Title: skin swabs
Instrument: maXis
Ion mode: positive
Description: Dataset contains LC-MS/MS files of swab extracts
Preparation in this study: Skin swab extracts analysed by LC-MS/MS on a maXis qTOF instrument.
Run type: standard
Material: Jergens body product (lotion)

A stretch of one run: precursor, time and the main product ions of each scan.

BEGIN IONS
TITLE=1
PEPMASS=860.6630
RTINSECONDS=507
101.0749 47
133.0873 70
141.1631 50
175.0999 27
177.1089 92
221.1230 35
265.1644 39
297.3103 55
324.3050 30
339.0687 22
385.3607 27
415.1484 24
485.3042 46
492.9264 22
547.1500 22
552.6331 20
553.3391 37
571.5580 20
714.4686 23
776.3627 23
777.5669 21
799.6206 79
800.6248 58
801.6091 23
802.6118 34
843.6038 21
846.6714 23
860.6635 999
END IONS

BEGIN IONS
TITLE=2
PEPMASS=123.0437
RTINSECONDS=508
79.0504 22
105.0312 236
123.0441 999
END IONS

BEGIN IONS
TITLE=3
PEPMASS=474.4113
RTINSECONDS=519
82.9457 45
98.9837 999
113.1320 34
116.9930 95
127.1463 43
153.0078 58
201.1026 40
351.2655 147
353.2295 31
369.2856 40
391.3149 47
391.3513 47
403.3758 32
432.3429 35
471.3621 34
471.4015 32
END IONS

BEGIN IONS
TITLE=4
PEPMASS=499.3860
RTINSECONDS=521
121.0150 53
165.0654 79
172.0182 65
201.0412 50
223.1182 74
247.1044 38
257.2096 47
281.2520 36
315.1526 57
318.9329 40
329.0867 79
329.1921 45
366.0994 36
372.1761 68
373.2550 39
441.2970 47
443.3500 24
475.3920 114
476.3981 27
493.8315 13
497.2686 30
497.3702 60
499.3873 999
END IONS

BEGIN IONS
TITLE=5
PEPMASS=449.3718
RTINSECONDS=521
98.9848 999
116.9928 148
140.0152 160
225.0755 93
242.8512 73
254.2408 60
311.2351 79
324.2296 52
328.9770 86
333.0100 65
343.0207 61
361.0185 77
407.2610 39
407.3507 84
408.3493 73
431.9432 57
447.2606 93
447.3509 278
END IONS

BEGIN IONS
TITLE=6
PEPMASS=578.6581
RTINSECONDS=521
98.9845 29
101.0697 30
107.9716 26
228.1268 18
239.0038 25
242.2865 15
299.3591 42
305.0844 15
309.0450 17
320.9825 25
326.3749 20
327.3843 37
341.0933 13
357.2116 15
378.6624 17
457.7105 14
466.5003 16
477.3983 27
522.3899 23
523.5788 19
535.4247 11
536.5796 18
539.4161 63
540.4079 10
576.0889 16
576.5276 13
578.6600 999
END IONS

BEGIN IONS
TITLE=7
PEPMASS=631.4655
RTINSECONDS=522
123.1183 34
140.0674 31
179.0013 55
217.0735 37
223.0666 35
266.1310 35
267.2776 32
297.2066 33
299.0207 33
327.2295 999
328.2339 251
328.2757 37
346.0292 30
368.2664 135
369.2584 77
407.2284 42
628.3971 31
END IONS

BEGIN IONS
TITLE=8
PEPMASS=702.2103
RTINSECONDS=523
207.0349 269
223.0643 260
225.0448 172
228.1226 292
267.0001 133
281.0496 468
285.0124 220
297.0819 198
299.0648 231
338.2169 170
341.0222 310
355.0680 999
356.0715 241
359.0279 326
360.0215 148
371.1052 656
371.8824 141
372.1000 222
373.0986 462
429.0874 316
429.1174 186
445.1234 544
446.1243 231
447.1133 266
481.8768 115
503.3774 201
550.6645 131
667.1732 124
END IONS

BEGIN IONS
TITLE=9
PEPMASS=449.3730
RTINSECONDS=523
98.9840 999
99.0137 96
128.1542 104
139.9339 49
155.0482 91
181.0530 70
225.1190 116
225.2596 103
264.1360 76
323.2329 96
367.3325 83
380.9966 94
387.2421 89
387.2924 76
406.3388 110
410.2599 124
428.2789 131
433.0826 63
447.3515 141
END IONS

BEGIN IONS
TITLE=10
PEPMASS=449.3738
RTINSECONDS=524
98.9844 999
162.9046 131
183.0300 118
199.1700 127
224.0667 87
225.1856 31
244.8425 118
323.2462 107
374.9220 168
430.1663 151
431.0880 135
437.2789 81
END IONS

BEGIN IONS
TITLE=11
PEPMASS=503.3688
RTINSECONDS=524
97.0999 121
184.1489 114
190.0585 82
201.1473 82
228.8792 55
232.9715 76
258.8254 76
283.2214 78
316.9440 61
336.9826 66
389.8440 65
420.0266 68
460.6959 93
476.3951 53
500.3379 70
500.3651 90
500.3924 56
501.3862 170
503.3699 999
END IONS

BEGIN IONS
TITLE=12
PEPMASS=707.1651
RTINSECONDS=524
125.1318 491
138.1008 396
147.0641 368
157.1244 502
207.0324 379
228.1263 971
250.1841 413
274.1920 508
275.1869 374
289.1878 273
291.2323 402
317.0252 368
344.0139 290
355.0725 301
380.1113 508
407.2931 458
486.9668 435
504.7799 324
538.1407 480
590.3442 592
622.9412 396
647.4473 312
660.1017 279
703.5361 547
704.5352 296
704.5942 430
704.7978 580
705.5154 999
END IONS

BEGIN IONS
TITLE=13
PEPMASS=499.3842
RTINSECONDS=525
120.9694 119
190.9009 211
223.1233 63
239.1160 68
291.1567 57
334.8461 100
337.2820 63
360.3278 100
373.2476 87
386.2420 90
436.9655 50
441.2590 59
441.2976 138
442.2919 44
464.3749 117
464.4707 95
475.3724 93
475.4207 60
499.3906 999
END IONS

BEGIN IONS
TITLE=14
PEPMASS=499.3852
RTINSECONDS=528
80.9476 78
121.0104 103
228.1176 49
246.1385 57
247.1002 76
263.1021 70
265.2566 66
315.1514 44
354.8195 69
373.2531 49
431.3636 53
441.3035 201
442.2906 110
443.3026 66
457.1300 53
463.1960 12
475.4091 46
482.4209 64
483.3345 54
499.3912 999
END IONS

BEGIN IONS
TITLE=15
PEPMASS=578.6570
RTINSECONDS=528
98.9832 71
133.0868 41
180.8963 40
199.9075 33
219.1783 23
223.0687 41
228.0790 34
259.2323 66
298.3500 42
299.3542 35
324.2915 91
327.3810 45
370.7764 37
371.8123 31
388.2371 36
422.8421 45
434.7138 22
441.3075 85
482.8724 53
517.3461 45
521.3642 36
522.5992 70
523.6060 33
525.3702 53
559.5225 19
575.4328 38
575.9314 46
578.6562 999
END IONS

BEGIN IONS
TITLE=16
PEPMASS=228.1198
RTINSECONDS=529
97.0883 130
142.9946 51
155.9741 56
159.9456 82
182.9577 118
211.1279 95
212.1120 97
228.1193 999
END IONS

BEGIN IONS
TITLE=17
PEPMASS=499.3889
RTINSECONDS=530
123.0520 115
151.1572 86
159.0031 71
162.0572 80
223.1199 57
257.0938 105
299.1191 104
312.9146 121
315.1699 109
325.1333 63
350.0274 78
373.2493 99
373.2963 78
418.9942 67
439.3164 71
441.2898 299
442.2921 107
473.7955 58
475.3960 43
475.4199 76
476.3996 121
481.0537 72
482.3244 126
483.3188 96
499.3877 999
END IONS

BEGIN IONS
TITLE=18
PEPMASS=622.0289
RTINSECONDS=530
188.9012 106
189.0491 98
201.0866 101
204.0755 98
204.1259 90
206.9659 69
217.1015 66
233.1751 65
239.2281 86
284.1835 121
284.9541 77
287.9509 100
329.9545 100
331.8514 73
353.1166 102
393.9719 81
418.7359 98
441.2964 93
444.9533 94
461.1454 52
479.3192 69
547.4789 76
559.5307 89
582.9867 123
600.3090 96
619.3945 85
620.4529 61
622.0328 999
END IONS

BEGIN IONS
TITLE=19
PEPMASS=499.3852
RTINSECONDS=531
221.1180 77
228.1240 71
247.0992 55
248.8623 95
288.1316 79
293.1705 111
295.9677 57
302.7864 92
373.2574 67
374.1951 68
374.7993 64
391.2440 64
441.3002 117
442.3170 81
450.9717 79
475.5515 16
476.4006 69
478.2124 61
483.3085 37
497.3587 69
499.3897 999
END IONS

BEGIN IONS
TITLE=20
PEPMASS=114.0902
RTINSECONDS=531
102.0139 124
114.0909 999
END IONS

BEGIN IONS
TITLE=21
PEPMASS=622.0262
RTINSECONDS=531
83.0589 103
166.1240 104
194.9694 120
204.1050 135
204.1438 115
205.0604 113
225.1613 154
226.9007 103
228.9072 137
242.8508 89
243.0812 82
248.9715 95
252.1186 73
329.9670 92
351.9524 110
369.0140 180
371.9780 84
376.9426 98
435.9740 77
477.9900 67
489.1632 60
539.9937 62
541.2938 113
558.0133 139
560.5132 133
602.4333 81
620.4991 104
622.0266 999
END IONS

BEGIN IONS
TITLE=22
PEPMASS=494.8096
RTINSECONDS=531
98.9830 666
101.0702 432
157.0302 454
242.1178 239
246.8157 369
259.7874 274
260.7843 216
273.8026 333
275.8101 261
287.8191 54
291.8076 185
305.0574 99
318.7887 981
319.8026 292
329.1583 270
336.8011 437
359.8291 306
398.7934 257
408.7830 230
426.7932 279
449.3808 423
452.7884 166
471.8000 468
475.4027 338
477.4316 324
478.4065 153
489.8083 999
490.2234 189
END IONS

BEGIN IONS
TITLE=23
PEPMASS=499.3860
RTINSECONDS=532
102.9577 81
163.0368 21
164.0469 70
197.0744 96
222.0916 49
229.1229 82
249.9200 56
330.7260 50
435.2180 46
437.4177 29
439.9821 90
441.3057 145
442.1112 23
455.3169 73
457.3482 34
460.0429 36
475.3936 150
496.5762 84
499.3836 999
END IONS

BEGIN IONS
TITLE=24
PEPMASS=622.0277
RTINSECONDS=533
238.9728 107
243.8525 119
246.9274 119
250.9230 52
254.8998 80
255.2227 83
304.9297 89
329.9494 61
351.9604 77
369.0079 112
371.0165 110
371.9638 92
375.2293 88
376.9701 77
416.2323 85
432.9514 76
442.3026 106
539.2850 80
540.0131 58
593.3880 71
618.4557 98
622.0258 999
END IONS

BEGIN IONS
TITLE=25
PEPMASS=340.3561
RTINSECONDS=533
95.0480 33
97.0932 42
142.1241 27
194.1455 22
228.9843 16
263.2643 25
268.2745 27
280.0726 20
303.2971 30
303.3237 32
317.7435 39
322.3193 37
337.1068 22
338.3056 15
338.3452 125
340.3588 999
END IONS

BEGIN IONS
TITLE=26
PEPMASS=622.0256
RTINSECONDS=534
174.0993 127
208.1072 242
226.0837 182
228.9133 177
238.9348 153
250.9769 117
267.9377 120
268.9165 211
291.9673 201
299.1902 105
307.2012 151
309.9464 105
352.9420 165
353.9556 170
373.8120 129
407.2913 156
413.9657 175
477.9771 110
478.0152 189
518.0209 156
541.9928 149
558.0063 177
558.0389 149
619.4550 232
620.3721 165
620.4418 172
620.5097 307
622.0345 999
END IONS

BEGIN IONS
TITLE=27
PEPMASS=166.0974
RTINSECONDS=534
125.0770 48
125.1166 173
126.0444 208
164.1104 130
166.1007 999
END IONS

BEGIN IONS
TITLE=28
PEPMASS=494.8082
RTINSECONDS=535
98.9851 999
109.1030 210
198.1855 229
226.0020 188
228.1220 198
230.7772 238
251.0472 186
271.8064 212
272.8051 198
274.8078 431
285.8416 157
310.0393 169
318.7898 205
336.7639 203
337.8200 112
361.7887 112
365.1627 112
421.2280 207
450.3980 188
453.7776 114
471.7921 117
472.7798 131
473.8004 205
477.2876 343
477.4141 298
478.2967 229
489.8206 174
493.2876 224
END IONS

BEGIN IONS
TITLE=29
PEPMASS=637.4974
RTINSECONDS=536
123.0426 97
180.9009 74
199.1310 61
217.0745 42
239.9173 47
244.9037 70
276.2289 115
304.1242 74
393.3056 51
407.3096 46
409.2593 99
412.1790 89
422.9664 62
431.7924 63
483.1621 61
513.6639 65
578.3743 58
599.3189 51
635.4414 30
637.5020 999
END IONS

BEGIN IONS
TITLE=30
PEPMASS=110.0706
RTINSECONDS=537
107.5170 445
110.0691 999
END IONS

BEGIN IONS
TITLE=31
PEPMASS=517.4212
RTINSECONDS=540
98.9843 416
109.0987 76
183.1782 119
189.1638 63
201.1515 190
201.1889 216
229.1778 183
237.1311 82
242.0175 120
251.1323 107
257.2067 999
257.2850 55
319.0587 95
351.2670 101
392.2811 124
439.3814 677
440.3756 149
477.3644 62
477.4055 80
478.3992 129
479.3400 58
479.3668 109
498.0115 78
515.3764 139
END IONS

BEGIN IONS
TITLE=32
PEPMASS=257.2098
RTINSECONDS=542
103.0762 61
109.1034 106
123.1151 26
168.0583 57
183.1675 54
215.0935 58
233.9088 22
257.2102 999
END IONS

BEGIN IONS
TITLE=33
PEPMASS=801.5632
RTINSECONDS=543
228.2159 61
237.1443 129
264.2736 45
315.0677 51
330.0941 114
342.7479 79
343.0858 82
344.0225 83
401.1746 100
427.2549 44
447.1876 51
559.3599 128
559.5518 95
669.9438 59
703.4242 156
744.1682 86
795.5691 75
798.6486 51
799.5693 175
801.5653 999
END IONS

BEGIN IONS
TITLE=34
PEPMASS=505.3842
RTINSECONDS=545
98.9825 41
228.1199 31
323.2422 55
341.3018 47
354.1053 47
414.3028 29
449.3615 36
458.3233 34
462.3740 31
463.3020 22
503.4095 65
503.4615 147
505.3891 999
END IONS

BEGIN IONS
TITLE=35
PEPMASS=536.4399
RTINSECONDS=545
80.9501 216
80.9776 140
87.0453 124
98.9844 755
228.1199 133
273.7946 135
281.2960 168
282.2787 999
283.2840 269
299.3050 169
308.1971 130
318.7919 178
351.2650 199
363.7878 108
369.8067 113
379.7744 169
408.7875 162
453.7872 186
465.7825 149
471.7928 294
472.8072 146
477.4062 377
478.4056 239
479.3633 182
487.8160 129
489.8094 420
512.8309 112
534.3830 160
END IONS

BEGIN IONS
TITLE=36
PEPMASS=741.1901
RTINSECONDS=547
149.0453 222
211.0331 191
239.0959 358
265.0170 155
266.0185 151
266.9962 242
281.0481 859
283.0489 184
299.0606 999
300.0558 180
326.9661 152
328.9612 151
341.0179 457
342.0226 204
344.9705 185
355.0693 414
359.0266 634
361.0212 185
369.1226 166
415.0395 271
429.0832 988
430.0823 339
431.0760 193
495.2453 151
503.1093 921
504.1118 536
505.1050 170
532.4077 155
END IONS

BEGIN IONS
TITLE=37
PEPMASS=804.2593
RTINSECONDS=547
185.0675 94
251.2603 123
285.0248 95
289.1950 56
296.3246 79
327.1714 96
342.3120 98
355.0604 70
371.1082 106
422.3256 96
429.0719 94
445.1185 62
447.1044 94
503.1075 112
506.3947 86
509.0139 67
524.3611 139
531.3937 94
559.5013 84
635.4401 59
662.3118 102
687.3926 104
713.4808 90
741.1999 170
760.0040 84
765.5199 99
801.5620 72
804.2692 999
END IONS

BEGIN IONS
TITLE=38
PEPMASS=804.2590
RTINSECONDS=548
175.1328 254
221.0822 265
223.0700 226
228.1218 261
233.1751 490
303.0762 244
324.9922 208
372.1018 279
391.7942 186
441.7022 179
466.3580 143
471.7315 165
507.1260 143
521.3847 147
556.9269 204
561.3296 319
595.2935 161
595.6359 165
621.4139 197
648.4222 229
678.4949 161
708.2274 290
720.9032 294
738.9731 200
758.8055 158
800.6917 286
801.6611 387
804.2542 999
END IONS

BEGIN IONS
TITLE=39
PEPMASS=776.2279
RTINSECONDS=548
207.0222 103
223.0689 229
238.9762 150
267.0021 195
267.0257 143
268.9799 112
281.0523 173
282.0638 118
297.0868 428
299.0605 629
301.0585 145
341.0238 244
355.0696 553
356.0743 152
357.0670 115
371.1029 999
372.1048 338
373.1012 201
374.1055 105
429.0952 249
430.0943 118
445.1219 460
446.1401 220
447.1123 134
505.3248 111
693.9816 219
774.1771 101
774.6563 107
END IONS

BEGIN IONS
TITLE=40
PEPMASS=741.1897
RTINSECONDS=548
134.0875 184
173.1161 271
206.1108 253
213.0489 302
221.0888 239
228.1217 216
239.0925 265
281.0492 420
282.0622 181
283.0453 369
296.1007 288
299.0646 792
300.0600 190
301.0606 325
327.9694 236
342.0113 556
355.0607 337
381.1515 233
384.9606 245
389.2451 202
415.0334 282
431.0826 170
433.3155 259
503.0975 999
504.1064 262
505.1115 394
687.1508 204
693.2147 179
END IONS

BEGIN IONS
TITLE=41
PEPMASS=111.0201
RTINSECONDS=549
90.5083 999
99.5220 118
108.5168 705
END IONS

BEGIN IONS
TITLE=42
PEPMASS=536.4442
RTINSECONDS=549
85.0983 109
98.9855 999
99.0782 104
112.9955 101
190.8718 121
223.0697 123
225.1195 228
229.1185 111
274.8038 152
282.2766 829
283.2774 142
283.3093 117
288.7986 171
289.7888 124
299.3164 148
318.7917 181
351.2661 401
352.2668 138
363.7922 262
408.7827 329
410.7830 103
426.8071 193
453.8091 171
454.7873 129
471.7961 293
477.4134 997
478.4165 265
489.8102 586
END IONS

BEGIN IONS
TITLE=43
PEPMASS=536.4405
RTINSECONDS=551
98.9849 999
225.1175 127
228.7728 94
246.8064 110
262.8144 133
273.7926 233
282.2765 808
283.2786 148
299.3053 254
299.3434 104
309.3302 114
316.7960 96
318.7867 332
351.2690 158
361.7957 149
363.7881 363
382.8091 125
408.7957 101
426.8007 135
453.7796 219
465.7924 102
471.7942 334
477.3979 885
478.1045 97
489.8022 616
509.8157 114
512.8237 98
516.0492 110
END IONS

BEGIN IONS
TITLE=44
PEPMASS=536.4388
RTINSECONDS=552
98.9831 853
171.1766 153
225.1266 225
228.1205 209
229.8035 186
262.8538 156
272.8139 173
273.8000 220
282.2774 999
283.2900 189
298.3373 153
299.3077 511
316.8089 183
318.7959 456
319.7901 158
351.2672 498
363.7983 213
381.8002 159
408.7885 359
426.7948 159
469.8059 158
471.8094 231
477.4099 206
478.4150 327
487.8063 211
489.8050 912
490.8009 206
513.8280 261
END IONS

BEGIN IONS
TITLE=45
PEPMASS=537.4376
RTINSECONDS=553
98.9828 889
274.7997 279
281.2943 223
282.2813 934
283.2762 449
284.3299 241
298.3488 256
299.3092 367
299.3531 294
309.3275 215
318.7919 878
336.8054 380
351.2697 320
363.8006 208
397.7857 191
408.7899 477
409.7935 271
423.8274 221
427.8071 380
453.8002 297
471.7931 221
471.8345 243
477.4098 999
478.3965 311
489.8105 743
490.8124 200
499.3817 322
507.7998 208
END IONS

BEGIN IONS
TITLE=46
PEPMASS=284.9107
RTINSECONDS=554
80.9472 200
118.9659 200
187.1328 34
192.8744 74
215.8960 661
220.8661 393
224.0316 234
228.1147 999
229.0978 172
230.8656 234
231.7572 163
233.8983 609
238.8706 123
239.8805 320
239.9371 65
241.2691 227
243.8804 197
255.9205 197
256.8893 191
261.8936 716
262.8996 277
267.1909 283
279.9178 274
283.1477 295
283.2874 151
END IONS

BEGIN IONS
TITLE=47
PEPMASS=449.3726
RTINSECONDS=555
98.9841 999
141.1505 172
142.1723 161
149.0233 132
150.0276 125
172.0712 165
180.1129 140
207.2054 143
225.1330 103
270.7680 58
277.1457 134
286.0797 120
287.9067 109
307.1978 51
318.8959 112
323.2306 94
337.8220 109
345.2694 45
346.2498 118
359.0230 96
368.9478 127
370.2082 129
379.9601 140
383.9224 96
387.9775 85
391.9784 98
447.3380 267
449.3718 120
END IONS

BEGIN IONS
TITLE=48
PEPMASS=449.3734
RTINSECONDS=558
98.9821 999
140.0072 48
140.9926 38
196.0712 126
200.8728 191
206.0742 75
225.1221 254
271.9518 101
279.0833 123
287.0821 96
298.0272 36
361.8231 101
380.0073 120
406.7370 59
415.0331 104
434.4247 114
END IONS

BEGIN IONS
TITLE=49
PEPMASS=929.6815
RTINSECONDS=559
227.1997 111
253.1281 44
289.1960 32
290.1546 39
308.2592 33
312.3074 31
327.2622 35
449.4060 45
469.9555 19
473.1825 24
572.4050 33
590.7906 24
594.2615 22
607.4088 30
645.4232 30
708.0705 20
748.9017 30
756.2875 23
758.5093 35
763.2816 23
815.7231 27
848.1542 28
884.8110 31
924.1641 21
925.7313 30
926.0037 27
928.1024 31
929.6852 999
END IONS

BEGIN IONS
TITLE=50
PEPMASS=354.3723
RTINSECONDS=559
192.1675 108
235.0234 90
250.0939 92
270.2778 115
354.3672 999
END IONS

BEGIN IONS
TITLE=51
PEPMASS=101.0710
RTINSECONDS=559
100.1112 308
101.0695 999
END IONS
